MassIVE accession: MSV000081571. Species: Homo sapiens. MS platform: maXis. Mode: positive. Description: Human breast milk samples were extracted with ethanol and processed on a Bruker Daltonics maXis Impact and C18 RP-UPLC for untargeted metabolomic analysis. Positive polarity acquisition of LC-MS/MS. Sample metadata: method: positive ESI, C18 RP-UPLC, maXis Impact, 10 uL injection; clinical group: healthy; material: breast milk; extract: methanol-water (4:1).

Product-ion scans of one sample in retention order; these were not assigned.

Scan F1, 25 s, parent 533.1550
170.035 ... 3; 182.034 ... 14; 191.038 ... 46
200.045 ... 27; 242.056 ... 6; 261.029 ... 11
263.058 ... 23; 264.062 ... 3; 272.065 ... 36
279.040 ... 19; 281.070 ... 21; 321.049 ... 13
323.080 ... 5; 344.086 ... 9; 353.091 ... 44
362.097 ... 100; 381.073 ... 6

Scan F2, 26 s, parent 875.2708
353.091 ... 3; 362.097 ... 100; 363.099 ... 7
533.153 ... 11; 533.656 ... 5

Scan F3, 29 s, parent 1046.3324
163.060 ... 3; 325.113 ... 5; 343.123 ... 3
362.096 ... 100; 363.098 ... 8; 365.105 ... 23
533.155 ... 42; 533.655 ... 15; 534.157 ... 5

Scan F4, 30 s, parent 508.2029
103.055 ... 3; 120.081 ... 100; 121.084 ... 10
131.050 ... 4; 149.060 ... 5; 166.086 ... 65
167.088 ... 4; 365.109 ... 9

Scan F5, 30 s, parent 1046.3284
163.062 ... 5; 325.113 ... 8; 343.122 ... 5
362.097 ... 100; 363.102 ... 9; 364.093 ... 4
365.106 ... 29; 533.156 ... 48; 533.654 ... 20
534.156 ... 6

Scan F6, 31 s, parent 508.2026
103.056 ... 10; 107.049 ... 4; 120.081 ... 100
121.085 ... 17; 131.048 ... 6; 145.051 ... 5
149.060 ... 5; 166.087 ... 89; 167.090 ... 10
261.028 ... 3; 362.095 ... 4; 365.107 ... 12

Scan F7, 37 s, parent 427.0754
98.980 ... 6; 101.008 ... 6; 143.005 ... 18
168.067 ... 6; 170.999 ... 20; 182.032 ... 19
185.011 ... 7; 189.008 ... 25; 194.990 ... 6
201.006 ... 10; 203.026 ... 7; 207.014 ... 7
213.003 ... 19; 219.019 ... 10; 221.052 ... 6
237.031 ... 13; 255.045 ... 7; 261.028 ... 70
262.035 ... 6; 263.039 ... 11; 274.094 ... 5
279.039 ... 100; 280.041 ... 8; 293.078 ... 6
297.053 ... 11; 321.049 ... 12; 323.167 ... 6
427.076 ... 14

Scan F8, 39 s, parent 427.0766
128.986 ... 5; 131.018 ... 5; 135.007 ... 6
140.987 ... 5; 152.984 ... 5; 170.995 ... 11
173.007 ... 5; 182.042 ... 6; 185.010 ... 13
185.100 ... 6; 189.010 ... 9; 195.003 ... 6
201.007 ... 10; 203.025 ... 7; 209.976 ... 5
214.006 ... 7; 218.044 ... 6; 219.017 ... 13
220.024 ... 6; 237.027 ... 15; 247.080 ... 6
255.037 ... 12; 261.026 ... 80; 264.052 ... 5
274.978 ... 5; 279.040 ... 100; 297.047 ... 8
321.055 ... 9

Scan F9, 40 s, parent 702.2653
91.043 ... 4; 145.050 ... 22; 163.060 ... 48
164.062 ... 3; 191.041 ... 3; 200.046 ... 4
263.058 ... 4; 272.065 ... 5; 281.068 ... 4
325.112 ... 21; 326.124 ... 3; 353.090 ... 20
357.212 ... 3; 362.097 ... 100; 363.102 ... 4
365.105 ... 18

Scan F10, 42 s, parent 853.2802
126.052 ... 4; 138.056 ... 4; 169.069 ... 6
186.075 ... 15; 204.086 ... 22; 205.089 ... 8
330.051 ... 3; 365.099 ... 9; 366.137 ... 14
367.114 ... 4; 367.147 ... 4; 370.053 ... 4
383.070 ... 3; 508.154 ... 6; 508.662 ... 3
511.162 ... 100; 511.286 ... 3; 512.168 ... 18
513.159 ... 7; 603.152 ... 3

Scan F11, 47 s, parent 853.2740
138.065 ... 8; 152.072 ... 6; 168.066 ... 9
186.072 ... 8; 204.087 ... 24; 206.084 ... 5
288.990 ... 5; 340.969 ... 5; 365.106 ... 42
366.143 ... 11; 391.972 ... 5; 404.028 ... 5
424.492 ... 6; 434.460 ... 5; 466.015 ... 5
510.668 ... 6; 511.162 ... 100; 511.288 ... 6
512.192 ... 31; 521.057 ... 7; 522.071 ... 5
556.675 ... 7; 562.459 ... 10; 573.091 ... 7
586.570 ... 7; 630.122 ... 5; 660.970 ... 7
686.977 ... 5

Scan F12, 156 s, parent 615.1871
206.981 ... 3; 301.073 ... 14; 303.071 ... 5
337.104 ... 100; 338.108 ... 18; 339.103 ... 5
471.132 ... 3

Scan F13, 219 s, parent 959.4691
171.114 ... 4; 183.150 ... 17; 197.131 ... 4
211.143 ... 31; 212.146 ... 3; 241.087 ... 5
274.216 ... 3; 284.202 ... 5; 286.177 ... 100
287.180 ... 14; 288.158 ... 3; 288.180 ... 5
301.169 ... 4; 320.144 ... 3; 385.245 ... 6
386.257 ... 4; 629.317 ... 5; 700.306 ... 4
716.324 ... 3; 787.885 ... 3; 788.113 ... 10
858.421 ... 3; 858.907 ... 8; 859.140 ... 6
863.145 ... 3; 888.171 ... 3; 912.430 ... 4
955.766 ... 4

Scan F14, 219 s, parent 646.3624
129.104 ... 26; 169.133 ... 73; 171.149 ... 81
197.129 ... 41; 198.122 ... 19; 199.105 ... 40
199.145 ... 100; 201.126 ... 21; 211.144 ... 20
217.136 ... 20; 226.118 ... 100; 226.158 ... 23
227.103 ... 80; 245.137 ... 27; 248.161 ... 32
294.174 ... 15; 310.214 ... 24; 312.230 ... 26
340.189 ... 45; 341.192 ... 21; 409.283 ... 22
422.237 ... 24; 471.230 ... 18; 575.821 ... 18
576.327 ... 15; 600.273 ... 16; 617.340 ... 15
644.013 ... 22

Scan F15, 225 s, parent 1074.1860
183.149 ... 29; 184.149 ... 10; 189.127 ... 20
211.146 ... 22; 212.140 ... 4; 286.178 ... 100
287.176 ... 17; 385.245 ... 8; 436.255 ... 5
468.997 ... 5; 483.261 ... 5; 485.730 ... 6
591.914 ... 5; 601.303 ... 6; 644.769 ... 4
751.988 ... 5; 827.432 ... 5; 845.737 ... 4
846.725 ... 5; 860.767 ... 5; 878.385 ... 5
902.720 ... 4; 903.838 ... 4; 939.773 ... 8
940.079 ... 5; 940.458 ... 6; 946.121 ... 4
967.330 ... 6

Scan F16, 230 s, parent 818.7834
115.086 ... 26; 136.077 ... 30; 169.134 ... 35
171.149 ... 52; 189.126 ... 9; 197.128 ... 24
198.126 ... 12; 199.144 ... 100; 200.144 ... 18
211.147 ... 18; 226.116 ... 59; 226.157 ... 9
227.104 ... 14; 283.124 ... 16; 286.178 ... 7
310.209 ... 11; 312.229 ... 14; 338.214 ... 11
340.187 ... 9; 452.221 ... 8; 565.290 ... 11
600.264 ... 15; 641.351 ... 8; 649.665 ... 18
715.042 ... 18; 752.400 ... 13; 752.734 ... 16
753.738 ... 10

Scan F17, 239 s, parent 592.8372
115.084 ... 14; 120.081 ... 32; 129.105 ... 23
147.113 ... 16; 152.144 ... 12; 169.135 ... 11
171.112 ... 14; 181.098 ... 19; 185.091 ... 20
197.105 ... 22; 197.127 ... 23; 198.123 ... 18
214.130 ... 18; 217.133 ... 46; 226.119 ... 100
244.165 ... 58; 245.129 ... 20; 271.147 ... 12
286.143 ... 13; 296.171 ... 32; 313.196 ... 17
339.202 ... 30; 341.140 ... 11; 399.225 ... 12
444.237 ... 20; 475.781 ... 15; 507.226 ... 12
582.359 ... 29

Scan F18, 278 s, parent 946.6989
110.072 ... 30; 136.076 ... 23; 169.132 ... 36
183.148 ... 89; 185.165 ... 68; 197.131 ... 31
205.119 ... 39; 211.145 ... 63; 213.160 ... 100
226.117 ... 47; 233.127 ... 22; 243.110 ... 23
280.165 ... 43; 282.180 ... 35; 310.210 ... 42
325.188 ... 42; 354.178 ... 87; 355.180 ... 34
372.156 ... 23; 423.293 ... 28; 426.231 ... 26
453.246 ... 69; 519.274 ... 24; 552.316 ... 54
553.320 ... 37; 729.401 ... 39; 762.443 ... 24
862.480 ... 37

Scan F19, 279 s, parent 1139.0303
183.149 ... 100; 185.166 ... 46; 197.126 ... 14
198.122 ... 15; 211.144 ... 49; 212.146 ... 13
213.159 ... 82; 226.116 ... 59; 228.140 ... 13
230.113 ... 13; 298.176 ... 17; 310.215 ... 75
311.216 ... 16; 325.189 ... 32; 327.202 ... 14
354.177 ... 57; 396.226 ... 12; 409.248 ... 14
415.253 ... 19; 423.292 ... 29; 424.307 ... 12
453.243 ... 62; 454.256 ... 22; 552.315 ... 42
729.415 ... 13; 862.488 ... 15; 863.489 ... 12
1136.237 ... 22

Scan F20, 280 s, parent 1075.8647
129.105 ... 10; 136.077 ... 13; 183.152 ... 16
185.161 ... 16; 211.143 ... 19; 213.162 ... 13
215.141 ... 100; 226.118 ... 20; 310.206 ... 21
311.206 ... 9; 325.192 ... 8; 340.163 ... 17
354.174 ... 26; 378.202 ... 22; 379.204 ... 11
396.225 ... 10; 423.291 ... 12; 453.246 ... 18
552.300 ... 8; 577.301 ... 14; 578.291 ... 8
682.059 ... 8; 735.382 ... 9; 762.428 ... 10
781.440 ... 10; 821.804 ... 8; 872.692 ... 13
1050.610 ... 8

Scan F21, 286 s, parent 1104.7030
115.087 ... 18; 183.148 ... 37; 197.125 ... 25
198.126 ... 18; 211.143 ... 48; 217.134 ... 21
226.118 ... 100; 245.129 ... 36; 261.126 ... 24
318.145 ... 19; 340.158 ... 20; 436.254 ... 17
437.211 ... 19; 452.209 ... 17; 453.234 ... 22
465.216 ... 19; 473.239 ... 42; 480.310 ... 20
523.315 ... 18; 566.328 ... 34; 578.295 ... 30
608.304 ... 19; 740.428 ... 19; 776.455 ... 17
973.502 ... 21; 973.994 ... 32; 1071.569 ... 26
1072.545 ... 22

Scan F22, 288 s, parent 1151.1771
169.097 ... 35; 183.149 ... 45; 198.123 ... 34
211.142 ... 78; 226.119 ... 100; 233.131 ... 42
244.165 ... 44; 245.128 ... 47; 261.125 ... 43
268.166 ... 56; 318.146 ... 40; 324.229 ... 38
340.161 ... 42; 367.235 ... 42; 410.239 ... 96
437.216 ... 36; 453.246 ... 36; 473.234 ... 50
566.328 ... 56; 578.319 ... 40; 584.305 ... 83
584.810 ... 59; 677.401 ... 37; 682.371 ... 39
776.471 ... 54; 889.548 ... 61; 942.502 ... 34
1127.135 ... 38

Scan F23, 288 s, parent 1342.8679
169.099 ... 44; 183.149 ... 64; 211.145 ... 58
226.116 ... 57; 244.167 ... 63; 268.166 ... 53
318.144 ... 71; 340.164 ... 68; 367.231 ... 46
410.248 ... 54; 437.221 ... 54; 453.249 ... 41
465.214 ... 56; 480.321 ... 40; 550.300 ... 54
566.330 ... 78; 578.301 ... 78; 584.307 ... 100
584.803 ... 67; 682.366 ... 40; 682.869 ... 67
683.369 ... 41; 728.435 ... 41; 776.470 ... 52
889.560 ... 46; 942.498 ... 40; 1167.610 ... 51
1168.603 ... 51

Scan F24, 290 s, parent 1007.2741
169.098 ... 23; 183.149 ... 34; 197.128 ... 18
198.126 ... 21; 211.143 ... 28; 217.130 ... 22
226.119 ... 100; 245.131 ... 26; 268.164 ... 19
282.178 ... 18; 318.150 ... 19; 324.226 ... 24
340.163 ... 38; 344.199 ... 25; 367.232 ... 23
410.240 ... 45; 411.246 ... 20; 453.249 ... 24
465.210 ... 23; 473.241 ... 37; 480.316 ... 18
566.324 ... 19; 578.291 ... 25; 584.306 ... 36
683.379 ... 17; 776.466 ... 30; 873.702 ... 21
942.496 ... 25

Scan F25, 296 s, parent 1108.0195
183.149 ... 30; 186.076 ... 8; 198.123 ... 19
211.148 ... 23; 212.140 ... 7; 226.119 ... 89
227.121 ... 14; 248.120 ... 9; 252.103 ... 8
323.172 ... 15; 339.203 ... 9; 345.177 ... 100
346.179 ... 16; 365.201 ... 9; 388.162 ... 8
408.258 ... 8; 419.229 ... 7; 422.239 ... 8
436.253 ... 40; 437.250 ... 14; 453.243 ... 10
470.245 ... 14; 511.282 ... 10; 533.312 ... 8
555.312 ... 25; 598.302 ... 18; 780.421 ... 24
781.426 ... 13

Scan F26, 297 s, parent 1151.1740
101.074 ... 16; 129.104 ... 16; 183.148 ... 49
185.091 ... 16; 198.125 ... 36; 200.141 ... 17
204.082 ... 16; 211.142 ... 47; 217.135 ... 19
226.118 ... 100; 227.118 ... 15; 260.105 ... 17
262.126 ... 14; 268.167 ... 30; 323.172 ... 34
327.169 ... 19; 339.203 ... 15; 354.175 ... 18
410.238 ... 14; 436.257 ... 35; 452.283 ... 14
470.247 ... 13; 533.307 ... 18; 598.304 ... 13
697.376 ... 16; 698.380 ... 13; 1143.644 ... 26
1144.644 ... 14

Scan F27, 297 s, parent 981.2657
110.070 ... 16; 129.102 ... 16; 183.149 ... 53
197.126 ... 12; 198.123 ... 21; 200.139 ... 16
205.120 ... 13; 211.144 ... 46; 226.119 ... 100
227.123 ... 18; 233.130 ... 12; 245.130 ... 13
309.155 ... 13; 323.173 ... 22; 327.165 ... 14
354.177 ... 17; 388.162 ... 11; 436.254 ... 24
453.244 ... 15; 470.248 ... 16; 507.220 ... 13
511.288 ... 16; 598.303 ... 22; 624.373 ... 28
697.370 ... 13; 729.413 ... 17; 904.298 ... 12
947.539 ... 12

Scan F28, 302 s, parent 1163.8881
183.149 ... 43; 198.123 ... 19; 211.143 ... 74
226.118 ... 100; 226.155 ... 23; 309.154 ... 23
323.171 ... 53; 327.168 ... 24; 339.199 ... 26
354.177 ... 19; 408.259 ... 20; 436.255 ... 75
437.254 ... 20; 452.288 ... 19; 453.248 ... 19
470.242 ... 26; 511.288 ... 33; 572.324 ... 18
598.301 ... 34; 624.370 ... 33; 640.378 ... 30
640.878 ... 23; 697.368 ... 28; 753.441 ... 21
862.474 ... 22; 1016.075 ... 18; 1059.624 ... 26
1143.647 ... 20

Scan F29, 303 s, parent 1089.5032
169.132 ... 16; 183.149 ... 44; 198.124 ... 28
200.137 ... 14; 211.144 ... 42; 226.118 ... 100
245.126 ... 17; 268.166 ... 20; 282.177 ... 13
308.197 ... 15; 309.155 ... 14; 323.166 ... 14
324.226 ... 12; 327.164 ... 19; 339.206 ... 16
340.180 ... 14; 354.179 ... 16; 436.252 ... 41
437.257 ... 16; 453.248 ... 16; 470.244 ... 16
473.232 ... 16; 624.372 ... 15; 677.395 ... 12
816.880 ... 13; 862.474 ... 12; 905.487 ... 14
1059.635 ... 15

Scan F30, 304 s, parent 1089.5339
136.075 ... 18; 169.135 ... 11; 183.148 ... 50
198.123 ... 29; 211.144 ... 50; 226.117 ... 100
226.155 ... 13; 227.121 ... 20; 230.114 ... 12
233.126 ... 13; 245.131 ... 12; 268.165 ... 14
282.178 ... 12; 309.156 ... 22; 323.172 ... 26
327.163 ... 16; 339.201 ... 14; 354.178 ... 20
356.194 ... 17; 410.239 ... 19; 436.259 ... 24
437.220 ... 12; 453.254 ... 13; 473.244 ... 11
511.285 ... 19; 624.359 ... 14; 862.478 ... 12
905.477 ... 12

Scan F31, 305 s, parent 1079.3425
136.074 ... 17; 169.130 ... 16; 183.149 ... 37
198.123 ... 19; 211.145 ... 27; 212.143 ... 16
226.119 ... 100; 226.153 ... 21; 227.119 ... 17
228.133 ... 14; 233.131 ... 17; 245.127 ... 18
323.171 ... 34; 325.183 ... 14; 327.168 ... 14
339.200 ... 22; 354.177 ... 18; 436.252 ... 33
453.245 ... 17; 470.235 ... 15; 552.315 ... 17
598.305 ... 20; 624.366 ... 29; 640.381 ... 19
697.364 ... 26; 873.559 ... 14; 946.530 ... 15
1059.616 ... 17

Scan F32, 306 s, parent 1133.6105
110.072 ... 16; 183.148 ... 22; 197.126 ... 21
198.126 ... 17; 211.145 ... 50; 226.117 ... 100
227.110 ... 13; 242.152 ... 15; 257.125 ... 15
294.183 ... 12; 309.154 ... 22; 309.174 ... 24
323.170 ... 17; 325.192 ... 19; 327.169 ... 20
339.204 ... 16; 354.166 ... 11; 408.268 ... 12
426.237 ... 24; 436.251 ... 27; 437.254 ... 14
448.228 ... 16; 453.244 ... 15; 470.244 ... 14
572.839 ... 13; 598.298 ... 15; 624.374 ... 14
1059.612 ... 14

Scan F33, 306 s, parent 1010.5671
169.135 ... 10; 183.148 ... 30; 198.123 ... 15
211.145 ... 40; 226.119 ... 100; 239.113 ... 9
245.128 ... 10; 260.105 ... 8; 309.156 ... 9
323.171 ... 29; 324.173 ... 9; 325.186 ... 9
327.171 ... 14; 341.181 ... 11; 354.177 ... 14
436.253 ... 32; 453.248 ... 15; 470.240 ... 11
507.219 ... 13; 511.285 ... 14; 533.314 ... 8
565.319 ... 8; 578.295 ... 10; 598.302 ... 9
624.377 ... 16; 631.871 ... 8; 640.376 ... 16
697.369 ... 11

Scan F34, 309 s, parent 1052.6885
155.117 ... 24; 169.133 ... 33; 183.149 ... 49
197.130 ... 15; 198.124 ... 17; 203.121 ... 43
211.144 ... 53; 212.146 ... 18; 226.118 ... 100
231.118 ... 16; 309.156 ... 24; 310.214 ... 17
323.171 ... 30; 327.165 ... 24; 339.203 ... 17
354.178 ... 34; 408.259 ... 14; 436.257 ... 28
438.304 ... 15; 453.242 ... 18; 470.243 ... 14
507.224 ... 18; 511.289 ... 20; 598.306 ... 26
624.367 ... 33; 697.368 ... 26; 836.532 ... 14
946.536 ... 21

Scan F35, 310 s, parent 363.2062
159.076 ... 4; 162.014 ... 5; 163.030 ... 4
170.160 ... 3; 183.067 ... 7; 194.959 ... 3
200.024 ... 5; 201.082 ... 5; 219.090 ... 18
220.089 ... 4; 231.088 ... 4; 237.102 ... 100
238.105 ... 19; 243.000 ... 5; 255.110 ... 30
255.950 ... 4; 288.983 ... 4; 301.071 ... 4
303.195 ... 3; 323.156 ... 4; 351.943 ... 4

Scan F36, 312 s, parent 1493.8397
185.094 ... 17; 211.148 ... 25; 226.119 ... 100
226.156 ... 21; 227.120 ... 18; 268.129 ... 72
286.141 ... 59; 323.176 ... 27; 327.165 ... 43
339.200 ... 17; 371.228 ... 37; 381.210 ... 55
399.224 ... 35; 408.259 ... 24; 426.235 ... 17
436.256 ... 96; 437.251 ... 20; 440.243 ... 20
507.232 ... 19; 511.285 ... 41; 598.300 ... 25
624.361 ... 24; 697.380 ... 21; 834.516 ... 19
863.483 ... 18; 1143.655 ... 16; 1292.713 ... 35
1293.045 ... 27

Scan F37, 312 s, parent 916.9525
110.072 ... 17; 120.081 ... 16; 169.135 ... 19
183.149 ... 45; 198.123 ... 20; 211.143 ... 35
212.143 ... 18; 226.119 ... 100; 245.130 ... 16
268.128 ... 17; 280.162 ... 14; 286.141 ... 15
294.179 ... 14; 323.171 ... 52; 325.187 ... 18
354.176 ... 31; 381.212 ... 14; 426.239 ... 15
436.255 ... 16; 444.233 ... 14; 453.243 ... 23
483.288 ... 15; 507.221 ... 18; 511.284 ... 17
598.302 ... 15; 624.366 ... 27; 663.411 ... 14
697.370 ... 16

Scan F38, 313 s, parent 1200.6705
169.133 ... 24; 183.149 ... 56; 197.127 ... 19
211.143 ... 56; 226.118 ... 100; 226.152 ... 36
268.128 ... 58; 268.163 ... 21; 286.140 ... 62
295.183 ... 18; 323.174 ... 40; 327.162 ... 33
339.204 ... 36; 354.173 ... 21; 371.234 ... 25
381.215 ... 38; 399.221 ... 52; 408.264 ... 20
436.256 ... 26; 437.248 ... 21; 442.253 ... 21
470.250 ... 31; 507.218 ... 28; 511.295 ... 34
598.302 ... 22; 698.369 ... 28; 905.492 ... 20
1143.648 ... 21

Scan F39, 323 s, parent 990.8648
129.103 ... 18; 183.150 ... 49; 211.145 ... 54
217.136 ... 20; 226.118 ... 100; 226.151 ... 16
245.125 ... 16; 286.182 ... 14; 298.172 ... 17
323.172 ... 34; 327.165 ... 15; 354.180 ... 28
356.193 ... 18; 420.235 ... 15; 436.253 ... 40
447.266 ... 16; 451.260 ... 15; 452.284 ... 20
453.247 ... 34; 484.782 ... 14; 507.217 ... 24
533.304 ... 16; 596.378 ... 15; 624.379 ... 23
640.379 ... 22; 640.873 ... 18; 697.366 ... 20
933.509 ... 19

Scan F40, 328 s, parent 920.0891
110.074 ... 19; 136.076 ... 27; 171.113 ... 21
183.149 ... 34; 197.126 ... 22; 198.130 ... 19
200.143 ... 13; 210.155 ... 13; 211.145 ... 23
226.118 ... 100; 227.118 ... 27; 245.127 ... 21
282.186 ... 14; 294.180 ... 15; 323.171 ... 43
327.170 ... 13; 354.173 ... 25; 355.187 ... 13
423.299 ... 14; 436.255 ... 29; 507.246 ... 15
552.324 ... 14; 565.316 ... 14; 640.375 ... 27
641.338 ... 14; 753.451 ... 14; 754.435 ... 19
903.014 ... 17

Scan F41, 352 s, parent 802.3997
220.039 ... 11; 250.048 ... 5; 268.066 ... 3
286.066 ... 4; 337.273 ... 100; 338.274 ... 17
339.282 ... 4; 437.198 ... 3; 556.306 ... 8

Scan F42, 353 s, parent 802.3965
97.029 ... 3; 100.945 ... 4; 140.069 ... 3
220.037 ... 34; 286.074 ... 6; 337.273 ... 100
338.279 ... 25; 430.106 ... 6; 437.196 ... 4
448.124 ... 4; 466.126 ... 9; 543.894 ... 3
553.625 ... 3; 556.307 ... 7; 557.303 ... 4
586.312 ... 4; 785.475 ... 3

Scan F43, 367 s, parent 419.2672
211.101 ... 14; 229.111 ... 19; 247.121 ... 52
248.125 ... 7; 265.132 ... 100; 266.133 ... 12
267.134 ... 3; 283.144 ... 14

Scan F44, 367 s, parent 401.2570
211.102 ... 18; 212.104 ... 4; 229.112 ... 17
247.122 ... 59; 248.124 ... 5; 249.154 ... 8
265.133 ... 100; 266.134 ... 8; 283.142 ... 14

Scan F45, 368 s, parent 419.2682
211.099 ... 10; 229.110 ... 18; 247.121 ... 53
248.124 ... 3; 265.132 ... 100; 266.136 ... 13
283.142 ... 14

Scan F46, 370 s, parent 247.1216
84.958 ... 28; 98.981 ... 17; 110.974 ... 12
121.040 ... 17; 124.088 ... 26; 144.004 ... 14
148.093 ... 14; 149.091 ... 10; 159.077 ... 10
164.041 ... 12; 188.090 ... 10; 199.083 ... 17
211.099 ... 41; 212.932 ... 12; 225.046 ... 11
229.067 ... 11; 229.122 ... 24; 229.197 ... 14
247.124 ... 100

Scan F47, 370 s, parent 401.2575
149.981 ... 5; 151.025 ... 5; 177.044 ... 6
185.083 ... 5; 186.934 ... 5; 188.920 ... 5
207.028 ... 5; 211.101 ... 15; 223.960 ... 5
229.111 ... 12; 231.086 ... 6; 241.068 ... 5
247.120 ... 78; 249.156 ... 8; 265.132 ... 100
267.128 ... 5; 272.180 ... 5; 274.925 ... 5
283.136 ... 10; 309.172 ... 13; 327.170 ... 5
331.056 ... 4; 347.811 ... 5; 349.176 ... 5
355.073 ... 5; 363.110 ... 5; 385.270 ... 6

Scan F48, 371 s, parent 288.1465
107.084 ... 6; 111.043 ... 7; 114.067 ... 8
118.919 ... 6; 160.957 ... 5; 161.102 ... 10
169.084 ... 6; 174.107 ... 8; 174.984 ... 5
187.021 ... 5; 190.954 ... 7; 192.957 ... 8
193.965 ... 6; 211.106 ... 9; 214.154 ... 6
229.110 ... 22; 231.059 ... 6; 231.096 ... 6
233.166 ... 5; 247.123 ... 82; 248.121 ... 9
265.132 ... 100; 266.133 ... 16; 270.123 ... 5
283.141 ... 16; 285.157 ... 5

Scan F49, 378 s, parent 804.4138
101.074 ... 7; 122.059 ... 11; 124.080 ... 6
152.072 ... 19; 170.079 ... 11; 184.076 ... 8
188.092 ... 6; 206.100 ... 6; 220.047 ... 6
221.040 ... 6; 294.075 ... 7; 339.288 ... 100
340.296 ... 19; 340.937 ... 6; 368.165 ... 5
430.114 ... 6; 436.085 ... 6; 480.312 ... 9
540.309 ... 32; 558.319 ... 87; 559.322 ... 33
560.329 ... 6; 588.331 ... 16; 606.336 ... 10
607.335 ... 7; 648.027 ... 6; 786.412 ... 7
804.416 ... 6

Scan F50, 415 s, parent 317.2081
105.033 ... 4; 123.010 ... 5; 129.024 ... 4
129.966 ... 4; 138.983 ... 4; 160.998 ... 4
163.022 ... 4; 171.036 ... 5; 183.070 ... 4
185.984 ... 4; 211.987 ... 4; 226.048 ... 4
231.085 ... 4; 233.107 ... 8; 235.861 ... 4
239.134 ... 10; 257.145 ... 23; 258.145 ... 4
262.975 ... 4; 273.067 ... 4; 275.152 ... 100
276.157 ... 9; 277.155 ... 4; 278.152 ... 5
284.113 ... 4; 293.162 ... 48; 298.167 ... 4
311.174 ... 8

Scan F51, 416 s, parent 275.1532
141.017 ... 2; 145.033 ... 2; 150.063 ... 1
155.041 ... 2; 160.981 ... 2; 161.006 ... 2
172.947 ... 2; 177.145 ... 1; 181.060 ... 2
189.043 ... 2; 197.040 ... 1; 220.060 ... 2
227.135 ... 2; 233.091 ... 1; 239.133 ... 15
240.134 ... 5; 255.176 ... 3; 257.141 ... 21
258.145 ... 3; 261.129 ... 1; 275.151 ... 100
